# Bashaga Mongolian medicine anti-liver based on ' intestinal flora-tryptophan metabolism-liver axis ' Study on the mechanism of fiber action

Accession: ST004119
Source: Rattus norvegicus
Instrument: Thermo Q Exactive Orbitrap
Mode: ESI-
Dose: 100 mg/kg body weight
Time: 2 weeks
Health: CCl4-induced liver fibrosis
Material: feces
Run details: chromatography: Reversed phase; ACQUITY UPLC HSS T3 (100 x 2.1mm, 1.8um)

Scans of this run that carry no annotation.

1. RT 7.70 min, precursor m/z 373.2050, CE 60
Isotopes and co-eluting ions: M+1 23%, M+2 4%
79.9558 999
92.3398 40
92.3450 35
88.4060 30
57.9647 28
79.5920 25
90.6752 25
85.8519 24
140.6653 23
62.6810 22

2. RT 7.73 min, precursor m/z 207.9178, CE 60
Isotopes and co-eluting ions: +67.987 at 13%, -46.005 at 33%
61.9868 999
130.1332 75
137.0681 72
159.1803 70

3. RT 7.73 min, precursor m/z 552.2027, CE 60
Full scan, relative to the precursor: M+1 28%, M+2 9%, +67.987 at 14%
78.9575 999
96.9585 434
61.9869 125
99.9243 92
355.8061 65
117.8629 62
191.2305 57

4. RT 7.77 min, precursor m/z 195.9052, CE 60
103.9188 999
160.8411 409
61.9869 215

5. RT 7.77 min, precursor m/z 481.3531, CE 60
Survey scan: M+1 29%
96.9586 999
78.9577 282
95.9507 202
138.8349 176
103.0593 169
79.9558 162
147.9141 156
281.8794 145

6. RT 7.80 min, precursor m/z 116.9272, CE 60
99.9243 999
116.9271 135
100.9245 103

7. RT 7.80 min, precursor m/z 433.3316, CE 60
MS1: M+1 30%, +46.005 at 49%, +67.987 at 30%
364.2118 999
61.9867 867
54.9559 815
50.8959 693

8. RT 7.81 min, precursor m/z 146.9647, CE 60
61.9869 999
87.9238 39

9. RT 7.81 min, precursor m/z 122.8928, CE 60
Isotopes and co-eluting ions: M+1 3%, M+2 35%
93.8042 999
107.4350 960
52.7698 929
58.7390 909

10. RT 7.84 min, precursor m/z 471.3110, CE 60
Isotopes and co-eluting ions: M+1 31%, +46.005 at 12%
92.3415 999
133.7677 746
353.1902 721
96.1947 572
183.0084 551
62.6674 508
51.3721 508
59.8167 506

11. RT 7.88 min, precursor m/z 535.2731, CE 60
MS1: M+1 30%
96.9584 999
61.9869 575
80.9635 334
79.9558 259
260.2498 186
380.7662 178
462.6874 175
111.9350 165
53.0367 115

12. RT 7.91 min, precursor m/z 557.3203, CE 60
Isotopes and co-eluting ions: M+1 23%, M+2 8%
61.9869 999
